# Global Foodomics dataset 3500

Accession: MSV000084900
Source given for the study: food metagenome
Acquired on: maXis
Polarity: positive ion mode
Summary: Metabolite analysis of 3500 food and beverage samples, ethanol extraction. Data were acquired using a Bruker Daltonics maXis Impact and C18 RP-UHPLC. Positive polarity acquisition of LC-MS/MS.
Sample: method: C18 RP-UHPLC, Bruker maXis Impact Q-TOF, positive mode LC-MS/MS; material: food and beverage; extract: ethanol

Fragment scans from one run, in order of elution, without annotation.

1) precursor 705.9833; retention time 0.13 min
705.983 303
645.008 117
644.010 999
622.026 130
603.025 60
602.019 185
582.031 75
135.001 58

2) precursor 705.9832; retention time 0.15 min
705.981 342
685.969 56
645.008 144
644.011 999
623.033 57
622.035 201
602.017 213
562.006 55
158.967 58
88.079 55

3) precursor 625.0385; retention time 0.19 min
623.032 181
622.029 999
558.016 41
540.005 116
477.989 45
475.993 24
455.985 21
393.969 25

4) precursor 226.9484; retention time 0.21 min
210.084 53
192.988 23
181.110 22
164.990 35
164.081 73
156.077 340
145.983 30
139.974 21
122.072 146
111.074 52
110.073 999
95.062 75
93.047 32
83.063 40

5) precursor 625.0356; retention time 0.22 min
623.032 167
622.029 999
558.015 36
540.007 123
477.987 42
475.993 31
455.986 27
393.968 28
285.091 45
226.948 24
219.081 23
191.074 25

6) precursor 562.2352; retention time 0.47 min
295.155 29
294.152 213
291.067 39
277.145 156
276.142 999
259.135 41
258.131 307
248.147 74
230.136 203
212.126 38
159.027 107
144.101 51
137.046 56
132.102 67

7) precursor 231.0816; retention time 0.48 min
231.080 36
229.152 826
170.080 45
143.089 78
142.086 999
124.076 50
116.073 24
114.093 68
114.055 92
98.976 20
98.060 25
96.083 37
70.070 180

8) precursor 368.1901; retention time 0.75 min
368.190 352
366.108 107
350.183 209
320.171 156
308.167 139
254.161 145
227.102 162
210.047 193
196.112 122
195.111 999
192.063 153
167.117 178
165.102 99
125.070 92

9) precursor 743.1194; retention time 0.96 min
624.034 28
623.028 148
622.028 999
539.995 27
122.096 85
105.072 116

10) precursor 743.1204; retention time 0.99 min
664.042 42
644.004 37
623.030 134
622.028 999
135.002 45
122.097 164
106.076 37
105.072 139

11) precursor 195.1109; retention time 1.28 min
195.111 723
136.046 88
135.044 249
107.050 172
99.065 67
98.062 999
89.944 48
70.069 327

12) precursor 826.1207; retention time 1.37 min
644.009 26
624.042 24
623.031 138
622.029 999
540.005 23
249.058 27
205.094 144
203.050 38
189.071 38
188.068 349
146.061 25

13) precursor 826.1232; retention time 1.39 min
644.014 42
624.034 25
623.029 213
622.029 999
249.062 23
205.094 128
203.051 104
189.072 51
188.069 353
146.058 27
135.003 21

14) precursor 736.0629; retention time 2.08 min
645.007 116
644.010 999
622.029 209
149.010 50
135.000 82
131.001 64
115.038 208

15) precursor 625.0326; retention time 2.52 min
623.032 169
622.029 999
558.016 36
540.006 104
477.988 43
475.993 23
455.987 21
393.968 26

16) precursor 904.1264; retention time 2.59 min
645.016 151
644.010 999
287.106 46
284.114 59
283.104 203
281.093 96

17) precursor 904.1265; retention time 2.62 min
645.012 110
644.010 999
287.108 87
283.103 293
135.002 50

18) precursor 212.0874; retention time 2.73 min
196.072 39
170.096 42
169.084 145
168.079 999
167.072 479
155.070 71
154.064 360
144.082 101
130.065 76
129.077 23
128.053 33
127.054 25
117.069 32
84.962 52

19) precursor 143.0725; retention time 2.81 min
143.072 734
140.048 49
128.050 170
118.065 59
117.059 284
116.060 295
115.055 999
91.056 164
90.047 121

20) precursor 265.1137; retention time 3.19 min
263.136 197
221.105 31
219.149 36
207.094 32
189.099 50
177.100 50
177.055 60
135.093 40
121.083 84
120.081 999
116.071 250
103.057 131
98.979 41
70.072 45

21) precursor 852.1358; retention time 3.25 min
850.404 20
623.027 90
622.029 556
403.183 31
232.114 122
231.111 999
215.089 22
214.085 215
188.069 83
185.105 20
159.098 41
158.095 364
130.068 21

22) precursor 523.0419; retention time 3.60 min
493.021 68
492.021 202
408.088 53
390.076 48
250.010 71
218.037 36
217.033 171
206.043 36
162.053 36
160.075 115
144.934 40
142.939 999
141.931 125
130.066 78

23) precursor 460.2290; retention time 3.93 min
426.225 125
312.118 114
299.112 93
257.092 33
256.093 118
238.080 36
226.081 49
222.086 75
185.076 40
184.072 999
166.064 60
125.002 53
104.109 226
86.099 35

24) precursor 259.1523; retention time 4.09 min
241.127 97
212.101 63
170.091 236
168.112 37
153.065 64
138.063 98
137.060 999
131.001 52
126.103 84
124.087 37
122.037 115
109.078 264
96.070 66
95.062 40

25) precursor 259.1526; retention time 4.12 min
241.125 97
212.102 40
202.106 42
170.092 160
153.065 94
138.063 44
137.060 999
131.003 142
126.102 81
122.038 114
112.994 39
109.078 272
95.063 65
94.046 27

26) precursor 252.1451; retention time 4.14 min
210.085 55
164.081 68
156.076 186
152.081 82
138.063 127
137.060 999
131.002 42
122.071 49
122.038 118
111.079 37
110.072 494
95.064 59
91.058 35
83.064 55

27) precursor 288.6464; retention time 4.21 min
244.092 48
215.020 40
197.009 63
179.001 77
160.991 121
151.076 45
149.119 91
138.063 79
137.060 999
131.002 41
124.087 100
122.035 71
110.072 96
99.047 42

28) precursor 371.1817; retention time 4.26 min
371.181 999
355.946 28
327.191 44
296.930 43
278.990 34
247.927 35
207.063 191
175.038 234
170.059 41
158.096 35
147.043 95
140.069 29
120.981 32
118.982 29

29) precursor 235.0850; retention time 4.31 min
235.085 812
208.094 118
207.089 670
206.081 999
205.072 28
179.071 42
143.073 35
130.999 30
119.048 28
84.963 29

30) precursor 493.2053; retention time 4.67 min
493.208 142
360.131 32
246.023 30
207.096 29
163.074 84
140.068 44
138.058 63
137.048 999
131.049 155
129.100 33

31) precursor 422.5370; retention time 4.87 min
310.094 27
309.084 136
292.082 29
291.073 111
282.093 24
281.088 186
264.081 140
263.079 999
235.084 48
206.083 46
149.011 33
137.056 25
131.001 39
112.991 24

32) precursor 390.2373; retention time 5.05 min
390.234 214
243.093 20
138.062 47
137.060 297
135.002 28
115.069 30
114.067 999
86.075 24

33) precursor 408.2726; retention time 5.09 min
310.087 38
309.084 175
291.073 174
282.093 44
281.088 231
264.084 153
263.079 999
247.085 67
215.179 48
214.179 251
206.082 70
205.076 38
169.177 53
168.173 264

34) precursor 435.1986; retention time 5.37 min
435.198 999
433.255 45
420.171 80
255.127 34
159.027 178
137.047 39

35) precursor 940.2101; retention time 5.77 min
645.011 40
644.013 163
320.191 250
319.186 999
135.004 21

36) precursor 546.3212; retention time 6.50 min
546.316 716
491.290 57
490.288 359
454.696 67
432.218 186
431.215 999
421.157 56
412.155 84
366.201 62
285.244 89
197.083 53
146.982 86
140.068 100
104.109 522

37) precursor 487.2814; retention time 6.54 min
432.219 105
431.216 999
286.243 27
285.241 308
211.208 30
176.993 22
146.981 283
105.112 45
104.109 425
86.099 83

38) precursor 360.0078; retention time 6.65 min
293.054 994
156.036 999
149.014 621
131.048 500
131.004 606
109.105 369

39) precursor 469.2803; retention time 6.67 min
469.279 92
184.072 270
138.048 101
137.047 999
125.000 23
104.108 72
86.099 26

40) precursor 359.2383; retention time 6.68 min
359.237 999
217.041 70
156.036 106
131.001 65
127.037 49

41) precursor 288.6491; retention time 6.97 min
256.000 122
240.097 383
198.964 175
192.955 185
184.071 999
181.023 168
180.958 172
162.945 209
154.940 239
139.032 120
136.931 458
125.001 398
104.109 250
86.098 140

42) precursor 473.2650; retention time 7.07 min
467.203 27
449.196 75
434.235 135
433.231 999
415.220 168
353.263 81
314.275 85
313.272 504
308.944 35
290.934 40
195.001 164
176.989 32
145.997 29
120.966 91

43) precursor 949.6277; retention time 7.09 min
518.321 23
498.343 46
497.342 276
496.339 999
478.328 56
184.072 187
104.109 98

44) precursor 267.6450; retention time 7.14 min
210.966 121
198.967 185
192.953 118
184.071 999
180.956 340
162.946 334
154.941 268
136.931 328
131.002 116
124.999 205
118.922 186
112.992 484
104.109 595
86.099 139

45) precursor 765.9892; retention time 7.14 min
763.481 70
519.324 252
518.320 819
515.807 71
515.310 102
496.336 145
478.333 69
460.253 289
459.248 999
313.273 124
184.071 198
146.981 94
105.111 100
104.109 695

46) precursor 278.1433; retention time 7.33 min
198.968 92
191.020 99
184.072 110
177.005 92
167.023 140
156.035 199
154.943 113
149.011 395
131.002 999
112.992 164
104.109 101
98.978 196
95.089 184
81.074 99

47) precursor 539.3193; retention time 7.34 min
539.318 999
537.341 188
485.264 105
483.249 16
339.286 27
338.280 16
184.074 37
146.980 22
104.107 54

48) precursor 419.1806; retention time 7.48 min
419.181 999
321.142 283
285.110 75
221.051 75
146.981 213

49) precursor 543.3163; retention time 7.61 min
541.334 999
503.143 38
488.281 122
487.279 355
485.257 50
483.248 40
342.307 99
341.303 539
337.271 68
263.233 39
172.039 36
146.981 728
104.108 41
86.100 49

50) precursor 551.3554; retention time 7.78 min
551.356 999
184.071 219

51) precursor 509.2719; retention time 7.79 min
509.273 193
507.329 999
507.277 63
367.321 92
338.269 67
337.272 301
313.268 41
195.001 104
173.006 91
135.116 65

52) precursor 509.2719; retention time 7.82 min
509.269 999
507.327 808
341.298 60
338.275 181
337.271 459
263.235 67
247.036 54
173.002 127
121.097 54

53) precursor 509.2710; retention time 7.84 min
509.271 999
507.330 66
507.273 25
377.263 29
359.255 21
341.302 22
338.277 49
337.271 275
247.040 23
195.000 29
173.003 54
147.117 19
123.116 20
95.089 20

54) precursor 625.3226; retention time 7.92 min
623.031 268
622.029 999
558.017 43
541.008 26
540.006 126
477.988 54
475.993 29
455.985 27
413.974 20
393.968 31

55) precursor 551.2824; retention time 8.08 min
551.283 999
510.272 52
509.267 116
464.270 53
463.266 173
393.231 25
377.260 19
359.251 32
338.278 71
337.273 411
321.223 20
215.015 101
95.088 43
81.075 18

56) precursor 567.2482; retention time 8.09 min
565.378 86
479.232 197
421.219 125
406.229 113
405.230 304
394.232 104
393.230 358
376.220 73
375.217 165
355.212 102
338.207 226
337.202 999
320.193 86
319.193 506

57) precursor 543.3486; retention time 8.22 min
543.350 999
483.248 23
200.951 25
146.983 23
135.000 21
121.103 21

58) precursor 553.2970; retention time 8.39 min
553.291 174
551.631 410
551.362 46
550.631 999
379.280 60
340.292 107
339.285 382
337.271 75
215.015 241
184.074 141
135.005 44
104.109 45
95.086 64
83.090 81

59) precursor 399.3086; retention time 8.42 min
399.307 412
379.314 50
312.296 257
311.292 999
115.962 119

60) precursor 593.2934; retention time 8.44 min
593.292 999
552.288 26
551.279 154
507.284 21
506.281 33
505.277 212
490.295 21
377.275 29
338.275 27
337.271 175
257.024 149
184.072 30
137.133 35
123.119 22

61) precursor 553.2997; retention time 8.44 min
553.293 140
551.635 418
550.628 999
433.258 145
379.283 72
339.287 229
337.272 126
298.341 66
263.245 95
215.013 54
213.039 56
184.070 57
171.027 130
95.088 92

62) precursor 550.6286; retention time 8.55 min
550.626 999
548.408 41
548.048 27
511.291 53
449.293 31
379.278 55
340.288 84
339.286 448
289.046 61
215.013 175
171.024 35

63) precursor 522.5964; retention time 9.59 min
522.597 999
519.394 69
298.341 51
184.888 124
184.072 380

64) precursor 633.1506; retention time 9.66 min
633.150 999
373.095 24
358.062 21
357.066 22
356.064 21
355.070 35
301.059 24
287.004 16
286.014 16
269.000 16
225.040 24
224.061 18
223.062 45
184.885 18

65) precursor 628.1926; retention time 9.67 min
625.033 194
371.102 250
357.061 220
356.070 249
355.069 999
341.014 166
301.061 153
300.062 248
299.060 396
285.010 441
281.050 260
225.042 197
224.063 234
223.064 489

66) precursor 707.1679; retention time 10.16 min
707.170 999
431.085 21
373.094 16
361.017 27
359.063 14
357.065 55
356.069 28
355.071 23
339.290 15
299.058 23
297.079 15
295.146 13
281.049 15
123.043 13

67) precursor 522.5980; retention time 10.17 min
522.595 999
349.200 49
184.888 60
184.072 295
181.081 69
104.110 73

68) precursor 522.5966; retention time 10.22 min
522.597 999
520.346 37
519.356 44
385.184 39
298.340 34
184.072 264
181.079 68
104.108 33
97.065 34
90.979 33

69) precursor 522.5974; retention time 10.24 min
522.595 999
520.335 59
519.410 50
349.154 42
270.312 63
235.131 47
209.077 46
184.887 111
184.072 203
137.053 42
104.108 51

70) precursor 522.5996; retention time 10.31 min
522.598 999
298.347 35
295.147 31
242.844 32
184.072 163
181.083 43
177.088 66

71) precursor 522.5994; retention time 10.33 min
522.597 999
520.355 51
519.410 39
298.342 53
270.312 32
190.905 31
184.885 48
184.072 210

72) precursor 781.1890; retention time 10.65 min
781.189 999
431.084 30
430.086 20
373.100 35
372.102 23
357.062 76
356.070 73
355.069 81
300.058 22
299.061 32
285.010 25
284.813 21
281.048 24
223.060 30

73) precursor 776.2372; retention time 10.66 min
429.087 282
373.093 141
371.100 347
360.030 139
359.025 416
357.067 263
356.068 404
355.067 999
341.014 216
299.060 310
297.081 125
285.005 304
281.051 196
223.063 433

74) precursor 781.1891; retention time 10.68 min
781.189 999
373.099 53
361.024 53
360.023 40
359.027 40
357.066 52
356.069 58
355.070 131
301.059 39
300.054 39
299.059 49
285.001 36
223.060 61
107.969 38

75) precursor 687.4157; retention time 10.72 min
687.414 999
685.527 43
685.441 402
684.434 65
403.195 38
181.079 63
123.043 47

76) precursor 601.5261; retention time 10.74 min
601.524 999
599.558 52
599.495 80
599.280 65
427.208 47
331.193 50
311.157 52
271.112 51
267.082 58
265.105 51
209.076 55
203.050 49
197.078 48
179.102 55

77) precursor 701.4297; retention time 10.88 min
701.434 999
699.587 57
699.554 47
698.483 49
671.389 43
603.538 52
355.068 81
329.148 49
237.106 56
223.089 68
181.079 53
165.050 54
137.057 68
123.043 50

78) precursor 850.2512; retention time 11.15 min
445.124 131
429.089 227
371.099 331
360.027 103
359.028 245
357.068 121
356.070 240
355.069 999
341.017 147
299.062 254
297.080 131
285.008 192
281.048 179
223.060 220

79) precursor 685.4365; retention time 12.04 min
685.594 5
685.436 999

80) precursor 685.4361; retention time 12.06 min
685.437 999

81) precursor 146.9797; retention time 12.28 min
133.959 298
131.962 274
123.964 647
121.966 579
105.954 131
104.959 42
103.956 169
64.933 807
62.936 999

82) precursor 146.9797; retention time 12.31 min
133.959 311
131.962 269
123.965 497
122.968 84
121.966 965
108.079 50
105.955 186
103.957 269
64.933 999
62.935 921

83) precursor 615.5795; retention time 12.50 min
615.579 999
613.518 24
613.401 21
613.310 16
329.157 20
255.118 23
237.108 22
226.950 24
217.103 28
209.074 21
195.095 21
181.080 19
158.962 17
107.969 20

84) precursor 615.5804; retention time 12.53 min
615.580 999
613.549 12
613.313 19
612.418 11
329.155 12
313.158 10
307.108 10
267.116 10
255.119 10
239.120 9
197.076 10
181.081 25
123.042 21
90.978 11

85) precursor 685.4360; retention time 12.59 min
685.435 999
683.437 94
682.571 54
481.246 36
283.114 48
254.119 34
251.088 34
226.948 43
197.077 69
195.099 67
190.043 36
181.086 38
161.019 36
135.005 40

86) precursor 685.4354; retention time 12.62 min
685.436 999
683.428 103
683.325 40
309.132 34
295.151 41
263.119 34
253.103 33
251.127 47
237.106 35
223.099 40
193.086 52
158.963 44
123.042 106
90.979 37

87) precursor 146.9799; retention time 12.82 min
133.960 327
131.961 358
123.964 536
121.967 509
109.079 46
105.956 162
103.958 237
64.933 856
62.936 999

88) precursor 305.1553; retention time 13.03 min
305.154 999
303.137 163
249.107 39

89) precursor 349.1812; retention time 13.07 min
349.181 999
347.256 36
347.167 119
293.131 46
275.126 28
235.090 52
123.040 31

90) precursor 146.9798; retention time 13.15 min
133.960 279
132.963 29
131.961 330
123.965 625
122.968 32
122.096 30
121.967 758
107.074 25
105.955 224
103.957 248
64.933 933
62.935 999

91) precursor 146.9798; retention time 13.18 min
133.960 377
132.964 28
131.962 378
123.965 709
122.970 39
121.967 778
105.955 179
103.957 281
64.933 999
62.936 998
